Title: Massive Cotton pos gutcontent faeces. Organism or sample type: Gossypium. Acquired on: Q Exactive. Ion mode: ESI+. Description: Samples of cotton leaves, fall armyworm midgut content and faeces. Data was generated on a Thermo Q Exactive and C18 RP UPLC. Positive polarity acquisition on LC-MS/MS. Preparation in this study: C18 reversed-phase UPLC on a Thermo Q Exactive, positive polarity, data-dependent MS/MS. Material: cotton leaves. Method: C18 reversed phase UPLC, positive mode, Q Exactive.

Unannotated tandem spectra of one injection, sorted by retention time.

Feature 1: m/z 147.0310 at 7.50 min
119.049 100
91.055 24
124.015 7
123.965 4
65.039 1

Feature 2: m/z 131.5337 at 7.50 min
88.005 100
122.020 33
97.010 17
79.000 13
79.018 12
99.004 11
115.964 9
73.047 6
91.058 5
116.972 4
68.055 3
122.843 3
80.993 3

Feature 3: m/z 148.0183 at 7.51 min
120.053 100
92.058 22
148.018 21
119.049 14
130.008 8
139.993 5
90.903 5

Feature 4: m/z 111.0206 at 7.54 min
88.005 100
79.000 19
97.010 14
79.018 7
56.966 6
60.045 4
69.994 2
70.013 2
77.999 1
87.005 1

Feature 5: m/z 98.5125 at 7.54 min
56.966 100
87.005 79
70.066 68
71.050 65
81.071 61
56.050 53
50.069 48
52.052 44

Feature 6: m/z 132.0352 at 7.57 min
88.005 100
122.020 75
89.003 58
99.004 30
91.058 17
98.008 15
115.964 12
80.993 11
79.019 9
73.047 9
97.010 9
79.997 8
79.000 7
104.009 6

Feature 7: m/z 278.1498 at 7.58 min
213.923 100
231.933 22
236.939 20
183.912 19
233.092 13
191.082 10
169.933 9
195.912 7
55.935 5
201.922 5
174.055 5
254.949 4
185.928 3
203.938 3

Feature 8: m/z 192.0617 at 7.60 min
128.020 100
110.009 32
146.030 11
151.035 8
100.025 8
123.965 7
82.014 7
169.035 5
68.983 4
86.993 4
168.940 3
96.996 3
151.024 3
175.058 2

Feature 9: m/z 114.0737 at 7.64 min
73.047 100
91.058 71
71.030 6
114.074 5
91.001 5
62.024 4
72.938 4
61.011 2
56.062 1

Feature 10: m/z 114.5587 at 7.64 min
73.047 100
91.058 84
71.030 20
74.047 12
74.051 9
62.024 8
92.058 8
77.087 3
69.071 3
57.047 3

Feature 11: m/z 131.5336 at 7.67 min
88.005 100
122.020 32
97.010 14
115.964 12
79.000 10
79.018 10
99.004 9
91.058 7
73.047 5
116.972 4
104.009 3

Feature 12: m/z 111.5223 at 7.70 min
88.005 100
89.003 61
79.997 19
79.000 18
97.010 10
98.008 9
79.018 7
56.965 6
60.045 3
80.035 2
77.017 2
70.013 2
65.921 2
100.014 2

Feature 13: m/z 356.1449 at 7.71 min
247.035 100
279.061 23
219.040 11
164.042 4
191.045 3
209.258 3
303.361 3
52.072 3
296.239 3
95.087 2
98.851 2
240.949 2

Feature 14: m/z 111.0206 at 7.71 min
88.005 100
79.000 17
97.010 15
79.018 4
56.965 4
60.045 3
87.004 2
70.013 1
77.999 1

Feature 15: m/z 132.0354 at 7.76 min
88.005 100
89.003 75
122.019 68
99.004 26
91.058 18
88.024 18
79.000 15
73.047 14
98.008 13
115.964 12
80.993 11
117.960 10
79.998 9
97.010 9

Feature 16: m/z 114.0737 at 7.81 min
73.047 100
91.058 69
71.030 5
91.001 4
114.074 3
72.938 2
75.027 2
62.025 1
93.037 1
61.011 1
71.963 1
104.967 1

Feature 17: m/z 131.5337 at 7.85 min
88.005 100
122.020 28
79.000 17
97.010 14
79.019 10
115.964 10
99.004 8
91.058 6
116.972 4
111.021 4
73.048 3
80.993 2
70.013 2
120.149 2

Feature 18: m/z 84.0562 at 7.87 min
84.056 100
56.050 18
71.972 4

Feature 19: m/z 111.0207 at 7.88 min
88.005 100
79.000 19
97.010 14
79.019 6
56.965 4
60.045 3
70.013 2
87.005 1

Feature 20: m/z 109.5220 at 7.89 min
87.005 100
77.999 79
86.007 2
77.002 2
96.010 2
67.055 2
68.994 2
72.938 2
74.998 2

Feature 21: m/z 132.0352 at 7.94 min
88.005 100
122.020 79
89.003 70
99.004 26
97.010 22
91.058 18
73.047 17
115.964 15
86.097 14
79.000 14
98.008 11
104.009 7
79.997 6
90.004 6

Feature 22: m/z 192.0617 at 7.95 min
128.020 100
110.009 31
146.030 12
151.035 9
82.014 6
100.025 5
169.034 5
123.965 4
168.940 3
68.983 3
150.929 3
166.987 2
86.993 2
148.977 2

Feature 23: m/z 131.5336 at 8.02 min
88.005 100
122.020 24
97.010 13
79.000 12
99.004 10
115.964 10
79.019 6
91.058 5
111.021 5
100.015 4
73.047 4
104.009 3
80.993 3
116.972 2

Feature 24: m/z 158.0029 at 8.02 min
125.003 100
106.992 81
97.008 19
78.998 14
115.964 6
158.003 5
148.019 4
116.968 4
74.938 3
116.977 3
130.008 3
63.003 2
145.903 2
56.966 2

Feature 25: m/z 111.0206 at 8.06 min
88.005 100
79.000 20
97.010 12
79.019 5
56.966 5
87.005 3
60.045 2
70.013 2
77.999 1

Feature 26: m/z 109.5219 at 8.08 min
87.005 100
77.999 80
86.007 4
77.002 3
96.010 2
67.055 2
72.938 2
68.994 1
74.998 1
90.948 1

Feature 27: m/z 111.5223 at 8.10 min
88.005 100
89.003 70
79.000 25
97.010 12
98.008 12
79.997 11
79.018 7
56.965 6
60.045 4
57.936 2
53.946 2

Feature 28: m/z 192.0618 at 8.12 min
128.020 100
110.009 31
146.030 12
158.997 10
151.035 8
100.025 8
169.035 7
123.965 6
82.014 5
160.057 5
55.055 5
177.007 4
86.993 3
105.004 3

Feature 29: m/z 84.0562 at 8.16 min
84.056 100
56.050 24

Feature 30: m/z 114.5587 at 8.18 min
73.047 100
91.058 89
71.030 24
92.058 13
74.047 13
62.025 11
92.061 8
74.051 7
75.027 4
91.001 3
92.000 3
69.071 2

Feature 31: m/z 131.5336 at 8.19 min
88.005 100
122.020 22
79.000 14
97.010 14
115.965 11
79.019 9
99.004 8
91.058 6
73.047 3
116.972 3
93.037 3
60.045 2
100.014 2
111.021 2

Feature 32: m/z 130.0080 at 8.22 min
97.008 100
120.024 36
78.998 34
130.008 11
85.008 11
102.013 10
60.987 7
125.003 6
74.097 5
126.972 4
116.865 4
96.021 4
106.993 4
122.156 4

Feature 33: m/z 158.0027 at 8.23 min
125.003 100
106.992 74
97.008 16
78.998 13
158.003 5
115.964 5
148.019 4
63.003 3
116.968 3
130.008 3
74.938 2
116.977 2
101.889 2
64.998 2

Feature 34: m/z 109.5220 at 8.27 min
87.005 100
77.999 85
86.007 3
72.938 2
96.010 2
77.002 2
74.998 2
67.055 1
68.994 1
65.993 1

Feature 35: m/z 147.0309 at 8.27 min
124.015 100
119.049 73
123.965 51
91.055 17
64.928 10
142.026 9
105.954 7
87.008 4

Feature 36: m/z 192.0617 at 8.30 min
128.020 100
110.009 33
146.030 13
100.025 8
82.014 7
151.035 7
123.965 6
169.035 5
86.993 4
168.940 4
68.983 3
171.090 3
96.996 2
151.025 2

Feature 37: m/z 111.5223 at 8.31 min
88.005 100
89.003 74
79.000 24
79.997 14
97.010 12
56.965 5
79.018 4
60.045 4
98.008 4
109.887 2
70.013 2
57.061 2

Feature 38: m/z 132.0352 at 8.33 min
88.005 100
89.003 58
122.020 37
99.004 18
97.010 13
79.000 12
115.964 9
79.018 9
98.008 9
91.058 9
79.997 8
117.960 7
104.009 6
73.047 6

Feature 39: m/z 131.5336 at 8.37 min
88.005 100
97.010 16
122.020 16
79.019 10
99.004 10
79.000 9
115.964 9
111.021 5
116.972 4
100.014 3
73.047 3
91.058 2
69.994 2
63.983 1

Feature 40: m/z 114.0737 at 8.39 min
73.047 100
91.058 94
71.030 14
91.001 7
114.074 6
62.025 6
72.938 5
81.997 2
96.081 2

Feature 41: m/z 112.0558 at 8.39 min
89.003 100
98.008 15
79.997 10
88.005 5
80.035 2
70.066 1

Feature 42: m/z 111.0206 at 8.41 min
88.005 100
79.000 21
97.010 14
79.018 5
56.965 4
60.045 2
77.999 2
69.994 1
57.935 1

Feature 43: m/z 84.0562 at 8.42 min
84.056 100
56.050 20
59.947 4

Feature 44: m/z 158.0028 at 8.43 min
125.003 100
106.992 71
97.008 18
78.998 13
115.964 6
148.019 5
116.968 5
130.008 4
158.003 3
116.977 3
102.092 3
133.975 2
63.003 2
106.035 2

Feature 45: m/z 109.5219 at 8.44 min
87.005 100
77.999 84
74.998 3
86.007 3
77.002 2
72.938 2
67.055 2
65.993 2
68.994 2
90.948 1

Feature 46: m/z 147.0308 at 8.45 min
124.015 100
123.965 67
119.050 62
91.055 12
105.954 8
122.019 6
51.922 5

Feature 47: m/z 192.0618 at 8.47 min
128.020 100
110.009 35
151.035 11
146.030 10
100.025 8
123.965 7
169.035 6
82.014 5
168.940 4
86.993 4
68.983 3
151.024 2
148.977 2
109.903 2

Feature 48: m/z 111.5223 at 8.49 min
88.005 100
89.003 94
79.000 23
79.997 22
97.010 9
98.008 8
79.018 6
56.966 4
60.045 4
89.040 4
80.035 4

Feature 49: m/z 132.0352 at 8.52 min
88.005 100
89.003 68
122.020 50
99.004 21
115.964 15
97.010 13
79.000 11
79.997 9
117.960 7
100.014 6
98.008 6
104.009 5
91.009 5
91.058 4

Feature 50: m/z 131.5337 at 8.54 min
88.005 100
97.010 22
122.019 18
79.000 15
79.019 10
115.964 8
99.004 7
111.021 5
100.014 4
116.972 2
69.994 2
74.929 2

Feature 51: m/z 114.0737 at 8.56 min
91.058 100
73.047 83
71.030 27
91.001 15
72.938 13
114.074 11
62.024 9
90.948 5
81.996 4
75.027 4
96.081 3
69.070 2
51.959 2

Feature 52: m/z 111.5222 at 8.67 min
88.005 100
89.003 61
79.000 19
79.997 15
97.010 12
98.008 6
79.019 5
56.966 5
60.045 4
70.013 3
89.040 2
82.011 2

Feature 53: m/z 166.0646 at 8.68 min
142.967 100
102.022 95
120.081 67
84.012 41
120.033 30
143.048 12
133.101 10
125.038 10
148.019 9
113.943 9
101.026 8
156.957 7
82.022 6

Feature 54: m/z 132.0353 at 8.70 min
88.005 100
89.003 83
122.020 46
97.010 24
115.964 18
79.000 15
99.004 15
117.960 13
79.997 10
98.008 9
104.009 8
79.018 8
80.993 6
97.056 5

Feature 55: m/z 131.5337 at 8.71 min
88.005 100
122.020 17
115.965 11
97.010 10
79.000 10
79.019 10
99.004 6
111.021 5

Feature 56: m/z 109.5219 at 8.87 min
87.005 100
77.999 76
74.998 3
86.007 2
77.002 2
72.938 2
90.948 2
96.010 1
68.994 1
65.993 1
67.055 1
98.014 1

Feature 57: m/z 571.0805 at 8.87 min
325.032 100
529.095 62
324.024 47
271.042 40
487.085 21
227.053 17
361.041 14
403.052 7
185.042 5
167.031 5
361.014 5
439.052 4
333.019 4
168.066 4

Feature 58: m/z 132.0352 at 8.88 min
88.005 100
89.003 65
122.020 37
97.010 20
99.004 13
115.964 12
79.000 12
117.960 11
98.008 10
100.014 9
79.019 8
79.997 6
112.019 6
60.006 4

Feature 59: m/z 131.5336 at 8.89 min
88.005 100
97.010 16
122.020 14
79.000 13
115.964 12
79.018 7
99.004 5
111.021 5
116.972 3
100.014 2
50.945 2
87.965 2
56.965 2
94.900 2

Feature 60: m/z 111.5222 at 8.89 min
88.005 100
89.003 83
79.000 23
79.997 16
97.010 10
98.008 9
56.965 8
60.045 3
61.980 3
79.018 3
80.035 3
106.118 2

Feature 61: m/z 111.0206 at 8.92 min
88.005 100
79.000 21
97.010 12
79.018 8
56.966 4
60.045 3
77.999 2

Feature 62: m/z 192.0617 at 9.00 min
128.020 100
110.009 26
146.030 12
151.035 8
100.025 7
123.964 6
169.035 5
82.014 5
68.983 3
151.024 3
86.993 3
118.984 3
168.940 2
166.987 2

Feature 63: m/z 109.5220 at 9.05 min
87.005 100
77.999 83
77.002 3
86.007 3
74.998 3
68.994 2
67.055 2
96.010 2
89.009 2
72.938 1
65.993 1
90.948 1

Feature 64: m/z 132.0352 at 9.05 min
88.005 100
89.003 67
122.020 32
97.010 14
79.000 11
99.004 10
115.964 9
79.018 9
100.014 8
79.997 8
98.008 7
117.960 7
111.021 6
112.018 4

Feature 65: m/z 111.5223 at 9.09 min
88.005 100
89.003 71
79.000 21
79.997 20
97.010 9
98.008 8
56.966 5
79.018 4
60.045 3
57.936 2

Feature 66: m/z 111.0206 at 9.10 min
88.005 100
79.000 22
97.010 10
79.018 4
56.965 4
60.045 2
93.002 1

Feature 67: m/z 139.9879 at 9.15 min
116.972 100
98.962 14
57.936 12
139.988 9
74.097 4
126.968 4
78.981 3

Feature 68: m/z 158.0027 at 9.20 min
125.003 100
106.992 79
97.008 14
78.998 14
115.964 11
116.968 9
74.938 6
158.003 5
130.008 4
148.018 4
63.003 3
83.023 2
116.977 2
122.140 2

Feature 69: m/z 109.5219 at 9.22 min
87.005 100
77.999 74
74.998 4
86.007 3
72.938 2
77.002 2
96.010 2
68.994 2
89.009 2
65.993 1
67.055 1

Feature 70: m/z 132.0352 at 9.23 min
88.005 100
89.003 53
122.019 30
97.010 15
79.000 15
98.008 13
99.004 11
115.964 10
112.018 9
79.018 9
79.997 8
117.960 7
100.014 5
116.972 4

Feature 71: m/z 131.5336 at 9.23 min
88.005 100
79.000 16
97.010 14
115.964 11
79.018 10
122.020 10
111.021 5
116.972 5
99.004 3
69.994 2
60.045 2
76.891 2
119.118 2

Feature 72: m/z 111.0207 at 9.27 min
88.005 100
79.000 28
97.010 13
79.018 5
56.966 4
69.994 2
60.045 2
77.999 2
98.962 2
101.007 2
89.007 1
70.013 1
93.002 1
85.909 1

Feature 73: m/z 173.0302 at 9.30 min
150.014 100
132.004 37
122.020 36
104.009 7
173.030 6
99.004 4
148.977 3
80.993 3
130.967 3
149.979 2
128.951 2
145.035 2
88.014 2
149.941 2

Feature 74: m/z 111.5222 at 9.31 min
88.005 100
89.003 55
79.000 25
79.997 15
97.010 11
79.019 6
98.008 4
60.045 4
56.966 3
80.035 2
57.931 2

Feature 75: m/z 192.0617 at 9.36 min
128.020 100
110.009 31
146.030 12
151.035 10
100.025 7
82.014 7
123.965 6
169.035 5
118.984 5
96.996 3
86.993 3
68.983 3
168.940 2
151.024 2

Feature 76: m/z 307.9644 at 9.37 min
287.055 100
220.906 36
202.895 23
287.032 19
288.059 18
98.976 18
219.018 13
201.007 12
243.922 9
85.029 8
184.885 7
225.913 7
182.996 6
218.182 5

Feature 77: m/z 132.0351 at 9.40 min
88.005 100
89.003 69
122.019 26
79.000 21
97.010 19
79.997 14
115.965 14
99.004 10
98.008 10
111.021 6
79.019 5
100.015 5
117.960 5
91.009 3

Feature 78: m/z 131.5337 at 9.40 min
88.005 100
79.000 20
115.964 14
97.010 14
122.019 10
79.018 6
100.014 3
99.004 3
69.994 2
73.997 2
60.968 2

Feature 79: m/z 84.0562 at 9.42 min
84.056 100
56.050 24
64.016 5

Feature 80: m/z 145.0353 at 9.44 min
122.020 100
121.966 34
104.009 8
145.035 5
103.956 5
62.930 4
130.078 2
105.070 2
117.070 2
97.008 2
75.027 2
131.962 2
140.030 1
80.993 1

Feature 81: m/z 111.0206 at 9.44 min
88.005 100
79.000 23
97.010 10
79.019 4
56.965 3
93.002 1
60.045 1
67.082 1

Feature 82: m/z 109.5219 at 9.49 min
87.005 100
77.999 74
67.055 3
77.002 3
74.998 3
89.009 2
65.993 2
72.938 2
68.994 2
81.070 1
72.941 1
90.948 1

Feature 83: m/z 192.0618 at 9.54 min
128.019 100
110.009 27
151.035 12
146.030 11
169.035 6
82.014 6
100.025 6
168.940 4
96.996 3
123.965 3
118.984 3
151.024 2
113.964 2
150.022 2

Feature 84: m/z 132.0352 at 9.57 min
88.005 100
89.003 69
122.020 25
97.010 18
79.000 13
99.004 10
79.997 10
115.964 9
117.960 7
100.015 6
98.008 5
79.019 5
116.972 5
112.018 4

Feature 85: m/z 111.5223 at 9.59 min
88.005 100
89.003 77
79.000 29
79.997 18
97.010 11
56.965 7
98.008 6
79.018 6
94.975 4
52.907 3
100.014 3
103.882 3

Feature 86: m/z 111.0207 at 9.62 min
88.005 100
79.000 27
97.010 8
56.966 4
79.019 4
60.045 3
98.962 1
70.013 1
55.082 1

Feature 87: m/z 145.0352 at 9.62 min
122.020 100
121.966 36
104.009 9
145.035 7
62.930 5
103.956 4
97.008 2
60.987 1
75.027 1
140.030 1
65.895 1

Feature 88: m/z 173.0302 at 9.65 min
150.014 100
122.020 35
132.004 35
104.009 7
173.030 7
99.004 5
148.977 4
130.967 3
149.979 3
80.993 3
88.014 2
145.035 2
128.951 2
107.951 2

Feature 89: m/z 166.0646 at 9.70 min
102.022 100
142.967 61
84.012 40
120.033 32
125.038 15
148.019 7
143.048 5
135.885 5
124.978 5

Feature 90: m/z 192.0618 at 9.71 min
128.020 100
110.009 32
146.030 12
151.035 11
82.014 7
100.025 7
123.965 5
169.035 4
86.993 4
118.984 3
68.983 3
96.996 3
151.025 2
148.977 2

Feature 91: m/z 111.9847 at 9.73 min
89.003 100
79.997 17
98.008 14
88.005 8
89.040 2
80.035 2
70.953 1
57.031 1
70.066 1
